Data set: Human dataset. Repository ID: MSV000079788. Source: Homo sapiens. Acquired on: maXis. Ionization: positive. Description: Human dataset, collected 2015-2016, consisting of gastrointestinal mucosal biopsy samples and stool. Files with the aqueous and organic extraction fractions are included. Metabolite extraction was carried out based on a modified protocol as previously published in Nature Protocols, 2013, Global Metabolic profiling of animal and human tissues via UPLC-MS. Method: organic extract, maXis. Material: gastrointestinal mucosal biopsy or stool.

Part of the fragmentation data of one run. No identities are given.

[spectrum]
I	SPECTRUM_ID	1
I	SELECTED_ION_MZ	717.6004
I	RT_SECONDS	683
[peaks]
> 184.076 = 100
> 264.273 = 28
> 538.529 = 14
> 252.272 = 8
> 539.532 = 7
> 518.499 = 6
> 185.080 = 6
> 265.276 = 6
> 556.539 = 5
> 284.298 = 4
> 282.282 = 4
> 536.513 = 4
> 125.001 = 3
> 266.288 = 3

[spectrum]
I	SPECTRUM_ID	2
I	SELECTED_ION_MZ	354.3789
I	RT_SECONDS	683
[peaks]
> 354.379 = 100
> 284.299 = 41
> 184.076 = 27
> 125.002 = 7
> 285.302 = 5
> 102.092 = 4
> 230.139 = 4
> 264.272 = 3
> 95.086 = 2
> 185.076 = 2
> 121.103 = 2
> 312.948 = 2
> 286.309 = 2
> 193.116 = 2

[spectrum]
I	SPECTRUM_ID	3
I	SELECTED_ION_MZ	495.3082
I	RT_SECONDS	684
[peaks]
> 495.309 = 100
> 184.079 = 6
> 233.158 = 5
> 236.212 = 5
> 320.956 = 5
> 363.196 = 5
> 492.422 = 5
> 440.265 = 5
> 139.151 = 5
> 298.964 = 5
> 123.121 = 4
> 95.049 = 4
> 140.072 = 4
> 441.300 = 4

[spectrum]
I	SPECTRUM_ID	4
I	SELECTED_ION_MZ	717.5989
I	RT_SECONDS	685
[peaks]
> 184.076 = 100
> 264.272 = 21
> 538.528 = 21
> 556.536 = 8
> 539.529 = 7
> 185.080 = 5
> 284.300 = 5
> 266.288 = 5
> 265.275 = 5
> 518.503 = 4
> 252.272 = 4
> 520.515 = 4
> 557.543 = 3
> 125.001 = 3

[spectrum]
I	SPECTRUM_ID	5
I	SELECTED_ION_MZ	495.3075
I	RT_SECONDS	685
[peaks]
> 495.304 = 100
> 184.073 = 28
> 182.939 = 13
> 380.121 = 11
> 480.319 = 9
> 221.091 = 9
> 102.095 = 9
> 155.008 = 9
> 199.028 = 9
> 359.191 = 9
> 141.050 = 9
> 185.077 = 9
> 258.151 = 8
> 265.209 = 8

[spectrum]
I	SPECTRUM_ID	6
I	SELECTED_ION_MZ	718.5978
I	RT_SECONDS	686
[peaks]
> 184.076 = 100
> 538.527 = 31
> 264.272 = 12
> 539.530 = 11
> 556.537 = 8
> 284.299 = 7
> 185.079 = 6
> 520.514 = 5
> 272.262 = 5
> 266.287 = 5
> 125.002 = 4
> 557.539 = 4
> 265.275 = 4
> 518.499 = 4

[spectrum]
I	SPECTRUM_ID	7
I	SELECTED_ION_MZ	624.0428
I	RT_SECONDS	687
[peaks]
> 622.040 = 100
> 540.016 = 11
> 558.026 = 5
> 477.996 = 4
> 393.977 = 3
> 455.993 = 3
> 624.043 = 3
> 476.001 = 3
> 415.979 = 2
> 331.959 = 2
> 541.016 = 2

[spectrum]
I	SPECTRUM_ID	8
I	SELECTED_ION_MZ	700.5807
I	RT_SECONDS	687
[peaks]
> 264.272 = 100
> 184.075 = 75
> 265.274 = 24
> 282.282 = 18
> 520.517 = 16
> 252.272 = 9
> 502.504 = 8
> 521.517 = 8
> 682.573 = 6
> 266.280 = 4
> 185.077 = 3
> 683.573 = 3
> 503.514 = 3
> 490.505 = 3

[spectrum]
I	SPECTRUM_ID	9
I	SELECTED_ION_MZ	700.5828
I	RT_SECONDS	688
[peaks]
> 264.272 = 100
> 184.076 = 60
> 265.275 = 26
> 520.516 = 14
> 282.282 = 13
> 252.271 = 12
> 502.506 = 7
> 521.522 = 7
> 682.570 = 6
> 256.267 = 5
> 683.575 = 4
> 503.512 = 4
> 266.279 = 4
> 283.284 = 3

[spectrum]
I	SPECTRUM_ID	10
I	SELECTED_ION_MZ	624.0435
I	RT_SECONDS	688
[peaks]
> 622.041 = 100
> 540.015 = 12
> 477.996 = 5
> 558.025 = 4
> 624.043 = 3
> 476.001 = 2
> 455.993 = 2
> 393.977 = 2
> 415.979 = 2

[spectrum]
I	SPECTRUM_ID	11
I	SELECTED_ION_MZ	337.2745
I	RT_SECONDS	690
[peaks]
> 256.264 = 100
> 116.104 = 81
> 109.105 = 77
> 296.154 = 69
> 254.840 = 67
> 134.988 = 64
> 200.999 = 61
> 100.078 = 59
> 298.302 = 55
> 303.279 = 51
> 176.040 = 50
> 142.119 = 50
> 102.088 = 49
> 175.992 = 49

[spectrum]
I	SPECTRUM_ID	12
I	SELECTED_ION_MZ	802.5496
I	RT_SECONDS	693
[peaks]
> 184.076 = 100
> 619.481 = 64
> 802.551 = 45
> 146.984 = 43
> 743.476 = 36
> 620.484 = 25
> 744.478 = 17
> 597.498 = 13
> 337.281 = 13
> 313.279 = 11
> 621.486 = 10
> 598.502 = 8
> 338.282 = 6
> 385.283 = 6

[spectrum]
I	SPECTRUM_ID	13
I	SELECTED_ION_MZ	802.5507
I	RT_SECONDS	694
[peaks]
> 184.076 = 100
> 619.481 = 66
> 802.550 = 51
> 146.984 = 49
> 743.475 = 36
> 620.481 = 35
> 744.480 = 20
> 597.497 = 16
> 337.279 = 12
> 621.490 = 10
> 385.279 = 8
> 745.481 = 7
> 313.280 = 6
> 487.231 = 6

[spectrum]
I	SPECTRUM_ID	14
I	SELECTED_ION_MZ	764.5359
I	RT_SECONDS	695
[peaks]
> 623.514 = 100
> 184.077 = 93
> 282.282 = 59
> 582.557 = 58
> 337.279 = 49
> 624.518 = 48
> 600.565 = 32
> 583.558 = 23
> 264.275 = 22
> 300.294 = 21
> 203.182 = 20
> 185.079 = 18
> 135.119 = 17
> 564.546 = 16

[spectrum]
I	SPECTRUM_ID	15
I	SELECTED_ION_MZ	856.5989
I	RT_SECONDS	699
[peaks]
> 184.076 = 100
> 599.513 = 31
> 283.023 = 20
> 313.278 = 14
> 185.079 = 7
> 600.517 = 6
> 575.509 = 5
> 203.182 = 4
> 856.602 = 3
> 314.279 = 3
> 121.103 = 2
> 269.229 = 2
> 576.511 = 2

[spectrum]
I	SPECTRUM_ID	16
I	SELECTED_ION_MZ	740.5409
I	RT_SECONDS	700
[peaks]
> 184.076 = 100
> 599.512 = 41
> 600.515 = 21
> 263.238 = 6
> 306.282 = 5
> 264.243 = 5
> 603.543 = 4
> 185.080 = 4
> 598.498 = 4
> 601.521 = 4
> 107.084 = 4
> 133.102 = 4
> 109.100 = 4
> 93.071 = 3

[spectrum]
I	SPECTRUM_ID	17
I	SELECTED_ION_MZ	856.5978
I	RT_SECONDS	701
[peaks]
> 184.076 = 100
> 599.512 = 37
> 313.279 = 23
> 283.022 = 15
> 600.516 = 14
> 185.078 = 6
> 203.182 = 4
> 269.230 = 4
> 856.593 = 4
> 125.000 = 4
> 239.240 = 4
> 133.101 = 3
> 284.022 = 3
> 314.283 = 3

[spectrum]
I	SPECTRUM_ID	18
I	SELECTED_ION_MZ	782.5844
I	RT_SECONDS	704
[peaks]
> 184.078 = 100
> 185.079 = 13
> 782.583 = 10
> 125.002 = 5

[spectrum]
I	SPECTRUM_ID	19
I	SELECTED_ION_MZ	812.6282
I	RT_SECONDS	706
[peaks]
> 184.076 = 100
> 185.080 = 14
> 502.335 = 12
> 186.079 = 7
> 503.341 = 5
> 812.634 = 4
> 809.589 = 3
> 599.514 = 3
> 146.983 = 3
> 125.001 = 2
> 671.567 = 2

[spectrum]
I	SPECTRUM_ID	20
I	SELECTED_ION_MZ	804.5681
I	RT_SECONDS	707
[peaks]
> 184.077 = 100
> 146.984 = 20
> 621.498 = 15
> 804.567 = 12
> 745.493 = 9
> 622.500 = 5
> 599.514 = 5
> 185.080 = 4
> 746.496 = 4

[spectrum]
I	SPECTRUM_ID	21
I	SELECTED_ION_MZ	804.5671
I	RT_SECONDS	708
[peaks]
> 184.077 = 100
> 146.984 = 19
> 804.566 = 13
> 621.497 = 12
> 745.492 = 10
> 622.500 = 7
> 599.514 = 5
> 185.080 = 4
> 746.495 = 4
> 125.002 = 2
> 600.519 = 2

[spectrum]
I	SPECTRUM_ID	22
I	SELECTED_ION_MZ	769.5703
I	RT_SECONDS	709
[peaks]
> 184.077 = 100
> 337.279 = 49
> 185.079 = 12
> 146.985 = 10
> 338.284 = 9
> 625.521 = 7
> 767.553 = 7
> 766.554 = 6
> 583.482 = 6
> 707.473 = 6
> 584.480 = 5
> 561.494 = 4
> 708.473 = 4
> 626.520 = 4

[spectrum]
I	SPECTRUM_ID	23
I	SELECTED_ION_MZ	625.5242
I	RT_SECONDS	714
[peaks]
> 622.034 = 100
> 623.038 = 45
> 540.010 = 11
> 541.011 = 6
> 393.975 = 6
> 558.018 = 6
> 477.994 = 6
> 475.998 = 4
> 331.956 = 4
> 478.991 = 3
> 415.974 = 3
> 351.963 = 3
> 353.961 = 2
> 455.991 = 2

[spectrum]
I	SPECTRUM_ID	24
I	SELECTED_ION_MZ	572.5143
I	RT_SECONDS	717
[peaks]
> 282.273 = 100
> 264.263 = 63
> 300.284 = 53
> 554.507 = 43
> 536.499 = 36
> 283.279 = 28
> 265.247 = 26
> 301.284 = 23
> 252.261 = 23
> 270.276 = 21
> 121.096 = 20
> 218.194 = 20
> 318.297 = 18
> 271.270 = 18

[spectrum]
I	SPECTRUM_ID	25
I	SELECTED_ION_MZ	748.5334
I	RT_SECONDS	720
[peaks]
> 184.074 = 100
> 361.275 = 27
> 359.260 = 17
> 185.077 = 14
> 605.557 = 12
> 606.558 = 8
> 360.264 = 8
> 388.262 = 7
> 390.280 = 7
> 362.281 = 7
> 292.306 = 7
> 121.103 = 5
> 607.509 = 5
> 117.069 = 4

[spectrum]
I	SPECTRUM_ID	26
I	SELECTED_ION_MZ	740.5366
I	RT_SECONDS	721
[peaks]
> 599.514 = 100
> 313.279 = 51
> 600.518 = 44
> 184.076 = 39
> 314.283 = 11
> 330.284 = 10
> 203.182 = 9
> 601.523 = 9
> 239.240 = 7
> 131.088 = 6
> 282.285 = 5
> 171.119 = 4
> 119.087 = 4
> 109.103 = 4

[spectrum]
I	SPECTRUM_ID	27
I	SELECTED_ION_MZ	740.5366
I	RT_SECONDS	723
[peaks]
> 599.515 = 100
> 313.279 = 51
> 600.517 = 45
> 184.076 = 24
> 203.182 = 11
> 601.521 = 10
> 314.281 = 9
> 239.239 = 8
> 330.285 = 7
> 119.087 = 5
> 367.290 = 4
> 361.279 = 4
> 269.230 = 3
> 133.104 = 3

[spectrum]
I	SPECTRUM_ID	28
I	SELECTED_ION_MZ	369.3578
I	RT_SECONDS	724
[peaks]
> 147.119 = 100
> 161.135 = 71
> 369.359 = 45
> 109.103 = 45
> 135.118 = 36
> 175.151 = 33
> 133.103 = 32
> 105.073 = 27
> 119.087 = 26
> 149.134 = 21
> 145.104 = 18
> 187.150 = 15
> 95.087 = 15
> 148.123 = 15

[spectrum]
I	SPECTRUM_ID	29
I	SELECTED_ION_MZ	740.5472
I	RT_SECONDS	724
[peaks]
> 599.523 = 100
> 313.283 = 55
> 600.525 = 44
> 314.286 = 11
> 203.185 = 11
> 184.079 = 10
> 601.528 = 10
> 330.289 = 7
> 239.243 = 7
> 119.089 = 5
> 361.284 = 3
> 269.234 = 3
> 133.105 = 3
> 105.073 = 3

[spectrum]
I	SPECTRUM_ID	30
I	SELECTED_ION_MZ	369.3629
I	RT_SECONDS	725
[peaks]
> 147.121 = 100
> 161.137 = 73
> 109.105 = 43
> 135.120 = 42
> 175.153 = 41
> 133.105 = 38
> 369.361 = 37
> 119.089 = 29
> 149.136 = 27
> 215.185 = 26
> 121.105 = 24
> 107.088 = 23
> 105.073 = 22
> 159.121 = 18

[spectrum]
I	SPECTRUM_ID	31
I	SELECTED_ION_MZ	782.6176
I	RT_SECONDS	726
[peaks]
> 184.087 = 100
> 185.086 = 49
> 782.615 = 29
> 125.007 = 16
> 186.087 = 6
> 496.366 = 3
> 166.071 = 2
> 104.113 = 2

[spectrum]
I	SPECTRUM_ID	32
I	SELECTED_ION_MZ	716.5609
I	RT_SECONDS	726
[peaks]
> 575.533 = 100
> 576.537 = 47
> 577.539 = 16
> 184.084 = 14
> 306.296 = 8
> 263.249 = 7
> 239.250 = 6
> 109.107 = 5
> 282.292 = 5
> 337.292 = 4
> 161.142 = 3
> 123.123 = 3
> 137.139 = 3
> 95.091 = 3

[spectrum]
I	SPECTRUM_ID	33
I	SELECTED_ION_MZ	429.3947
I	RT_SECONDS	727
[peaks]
> 165.099 = 100
> 191.116 = 31
> 163.120 = 24
> 429.394 = 20
> 205.133 = 19
> 177.100 = 19
> 149.103 = 18
> 166.102 = 16
> 201.137 = 10
> 233.165 = 9
> 173.141 = 8
> 151.083 = 7
> 177.134 = 7
> 219.146 = 7

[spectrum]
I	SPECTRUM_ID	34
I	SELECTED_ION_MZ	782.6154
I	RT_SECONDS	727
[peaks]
> 184.087 = 100
> 185.086 = 52
> 782.613 = 29
> 125.006 = 17
> 186.087 = 7
> 496.365 = 3
> 104.112 = 3
> 166.071 = 2

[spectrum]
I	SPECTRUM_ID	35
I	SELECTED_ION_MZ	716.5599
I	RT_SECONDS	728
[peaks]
> 575.532 = 100
> 576.536 = 47
> 577.536 = 15
> 184.082 = 10
> 239.248 = 8
> 306.295 = 8
> 313.288 = 6
> 123.123 = 6
> 263.249 = 5
> 137.139 = 5
> 95.091 = 5
> 282.294 = 5
> 109.106 = 4
> 337.291 = 4

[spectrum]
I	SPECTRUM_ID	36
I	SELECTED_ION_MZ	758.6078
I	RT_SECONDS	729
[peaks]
> 184.084 = 100
> 758.606 = 20
> 185.085 = 19
> 125.006 = 7
> 186.086 = 3

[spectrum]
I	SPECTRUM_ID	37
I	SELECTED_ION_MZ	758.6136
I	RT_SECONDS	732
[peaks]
> 184.087 = 100
> 185.086 = 54
> 758.612 = 29
> 125.006 = 18
> 186.087 = 6
> 496.365 = 3
> 104.112 = 2

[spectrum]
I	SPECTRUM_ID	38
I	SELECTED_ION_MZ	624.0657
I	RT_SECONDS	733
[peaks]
> 622.062 = 100
> 540.034 = 14
> 558.043 = 6
> 478.014 = 5
> 393.991 = 5
> 476.017 = 4
> 456.011 = 4
> 624.066 = 4
> 351.977 = 2
> 541.039 = 2
> 331.968 = 2

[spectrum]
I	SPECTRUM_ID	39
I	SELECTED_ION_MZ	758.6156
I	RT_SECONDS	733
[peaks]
> 184.087 = 100
> 185.087 = 56
> 758.614 = 27
> 125.007 = 19
> 186.087 = 8
> 496.366 = 3
> 104.112 = 3
> 166.071 = 2

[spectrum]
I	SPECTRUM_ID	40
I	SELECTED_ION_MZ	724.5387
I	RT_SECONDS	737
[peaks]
> 361.279 = 100
> 184.075 = 45
> 364.266 = 30
> 362.282 = 27
> 279.271 = 20
> 266.287 = 16
> 203.181 = 15
> 583.517 = 11
> 119.087 = 9
> 365.268 = 8
> 185.082 = 8
> 131.089 = 8
> 171.118 = 7
> 147.119 = 7

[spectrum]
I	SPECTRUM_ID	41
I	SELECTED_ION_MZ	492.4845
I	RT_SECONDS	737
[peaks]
> 236.240 = 100
> 264.271 = 21
> 254.251 = 17
> 237.246 = 16
> 255.252 = 7
> 224.238 = 7
> 265.301 = 6
> 236.283 = 5
> 212.136 = 5
> 474.501 = 5
> 208.213 = 4
> 194.189 = 4
> 219.221 = 4
> 109.088 = 4

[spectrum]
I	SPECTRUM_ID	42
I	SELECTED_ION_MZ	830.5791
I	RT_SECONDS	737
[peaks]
> 184.076 = 100
> 647.510 = 39
> 830.582 = 37
> 648.514 = 21
> 146.983 = 20
> 771.504 = 16
> 772.509 = 15
> 185.079 = 8
> 625.527 = 5
> 339.294 = 5
> 773.505 = 4
> 340.301 = 4
> 627.541 = 4
> 341.304 = 4

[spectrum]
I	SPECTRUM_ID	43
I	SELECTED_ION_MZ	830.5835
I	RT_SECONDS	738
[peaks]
> 184.077 = 100
> 647.514 = 72
> 146.984 = 59
> 830.583 = 52
> 771.509 = 39
> 648.517 = 31
> 772.512 = 23
> 625.530 = 19
> 339.297 = 13
> 626.539 = 10
> 649.522 = 7
> 489.249 = 6
> 185.081 = 5
> 393.319 = 4

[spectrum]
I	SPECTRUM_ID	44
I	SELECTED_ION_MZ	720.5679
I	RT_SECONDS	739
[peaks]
> 184.076 = 100
> 361.280 = 40
> 364.267 = 14
> 279.273 = 9
> 266.289 = 8
> 203.182 = 7
> 583.518 = 6
> 720.567 = 6
> 282.284 = 5
> 185.081 = 5
> 119.088 = 5
> 576.520 = 4
> 330.285 = 4
> 269.232 = 4

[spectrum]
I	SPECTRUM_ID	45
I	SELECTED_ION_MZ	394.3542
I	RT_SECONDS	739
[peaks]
> 394.355 = 100
> 134.099 = 21
> 323.264 = 4
> 322.260 = 2
> 135.103 = 2
> 324.265 = 2
> 118.080 = 1
> 295.274 = 1
> 300.000 = 1
> 390.027 = 1
> 151.154 = 1
> 107.076 = 1
> 367.155 = 1
> 60.899 = 1

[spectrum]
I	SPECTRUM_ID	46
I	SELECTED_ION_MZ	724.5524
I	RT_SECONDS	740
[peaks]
> 361.286 = 100
> 364.272 = 29
> 362.289 = 26
> 279.276 = 21
> 184.079 = 16
> 203.186 = 14
> 266.293 = 12
> 583.526 = 8
> 269.235 = 8
> 119.090 = 7
> 330.288 = 7
> 365.276 = 7
> 133.106 = 6
> 267.296 = 6

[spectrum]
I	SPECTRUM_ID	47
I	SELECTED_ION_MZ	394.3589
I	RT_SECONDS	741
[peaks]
> 394.359 = 100
> 134.100 = 18
> 323.270 = 6
> 106.070 = 6
> 322.261 = 5
> 315.697 = 4
> 224.242 = 3
> 388.937 = 3
> 270.968 = 3
> 355.234 = 3
> 253.137 = 3
> 283.243 = 3
> 133.091 = 3
> 211.114 = 3

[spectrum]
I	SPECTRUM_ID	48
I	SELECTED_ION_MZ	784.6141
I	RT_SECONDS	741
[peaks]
> 184.081 = 100
> 185.083 = 10
> 784.613 = 10
> 125.004 = 3

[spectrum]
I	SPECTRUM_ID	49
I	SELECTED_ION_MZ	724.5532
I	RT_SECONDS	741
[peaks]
> 361.286 = 100
> 364.273 = 25
> 362.289 = 21
> 184.079 = 16
> 279.277 = 13
> 203.185 = 13
> 266.293 = 12
> 583.528 = 9
> 269.234 = 7
> 119.089 = 7
> 133.105 = 6
> 121.105 = 5
> 147.121 = 5
> 365.275 = 5

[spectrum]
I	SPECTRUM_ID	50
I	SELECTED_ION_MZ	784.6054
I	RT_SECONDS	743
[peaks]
> 184.080 = 100
> 784.603 = 18
> 185.080 = 17
> 125.002 = 6
> 186.081 = 2

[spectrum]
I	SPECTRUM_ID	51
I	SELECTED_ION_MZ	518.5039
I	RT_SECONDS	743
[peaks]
> 262.258 = 100
> 280.271 = 25
> 250.259 = 16
> 263.259 = 15
> 518.511 = 5
> 515.381 = 5
> 282.281 = 5
> 184.083 = 4
> 256.263 = 4
> 123.860 = 4
> 135.115 = 4
> 239.216 = 4
> 501.499 = 4
> 219.216 = 4

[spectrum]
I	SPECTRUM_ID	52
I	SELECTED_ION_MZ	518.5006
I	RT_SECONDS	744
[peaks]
> 262.256 = 100
> 263.258 = 26
> 280.268 = 15
> 250.253 = 13
> 184.072 = 10
> 264.270 = 7
> 281.273 = 6
> 250.284 = 5
> 123.124 = 5
> 351.338 = 4
> 189.166 = 4
> 228.268 = 4
> 262.303 = 4
> 157.026 = 4

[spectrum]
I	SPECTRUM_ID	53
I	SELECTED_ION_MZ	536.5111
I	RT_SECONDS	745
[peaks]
> 262.256 = 100
> 263.259 = 20
> 280.266 = 20
> 250.256 = 14
> 264.270 = 7
> 518.499 = 3
> 281.273 = 3
> 251.257 = 2

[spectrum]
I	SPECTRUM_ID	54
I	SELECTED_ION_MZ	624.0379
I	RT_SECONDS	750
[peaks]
> 622.034 = 100
> 540.009 = 16
> 477.992 = 7
> 558.019 = 5
> 475.996 = 4
> 455.992 = 4
> 393.973 = 3
> 624.035 = 3
> 415.975 = 3
> 413.979 = 3
> 331.955 = 2

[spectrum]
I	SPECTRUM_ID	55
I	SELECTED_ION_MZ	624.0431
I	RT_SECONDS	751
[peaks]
> 622.039 = 100
> 540.014 = 13
> 477.996 = 6
> 558.024 = 5
> 393.976 = 3
> 476.001 = 3
> 455.991 = 3
> 413.980 = 3
> 624.047 = 3
> 415.977 = 2
> 331.956 = 2

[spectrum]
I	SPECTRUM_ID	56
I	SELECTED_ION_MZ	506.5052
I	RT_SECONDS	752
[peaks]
> 250.258 = 100
> 251.260 = 22
> 268.271 = 14
> 269.273 = 10
> 238.258 = 9
> 252.263 = 7
> 264.277 = 7
> 282.284 = 6
> 110.100 = 5
> 265.281 = 4
> 477.532 = 4
> 91.061 = 3
> 236.242 = 3
> 264.315 = 3

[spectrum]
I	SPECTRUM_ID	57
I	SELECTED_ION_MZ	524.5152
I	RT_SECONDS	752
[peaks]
> 250.258 = 100
> 268.269 = 15
> 251.261 = 14
> 238.257 = 11
> 264.274 = 9
> 269.272 = 3
> 506.505 = 3

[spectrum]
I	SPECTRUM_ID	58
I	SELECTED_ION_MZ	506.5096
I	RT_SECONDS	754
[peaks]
> 250.260 = 100
> 251.263 = 22
> 268.271 = 19
> 238.261 = 14
> 264.275 = 9
> 236.243 = 3
> 504.471 = 3
> 109.104 = 3
> 269.275 = 3
> 96.083 = 3
> 240.274 = 2
> 265.280 = 2
> 191.182 = 2

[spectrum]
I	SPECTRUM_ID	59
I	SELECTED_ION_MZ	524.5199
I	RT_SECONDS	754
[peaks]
> 250.261 = 100
> 251.264 = 16
> 268.271 = 16
> 238.260 = 12
> 264.276 = 9
> 269.274 = 3
> 506.508 = 3
> 282.286 = 2
> 239.263 = 2

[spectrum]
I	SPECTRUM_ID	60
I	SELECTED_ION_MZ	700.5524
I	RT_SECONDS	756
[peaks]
> 337.284 = 100
> 338.288 = 24
> 364.274 = 16
> 279.278 = 14
> 266.292 = 11
> 559.531 = 11
> 184.079 = 6
> 313.283 = 5
> 280.277 = 5
> 263.245 = 4
> 339.298 = 4
> 161.135 = 4
> 561.537 = 4
> 121.106 = 4
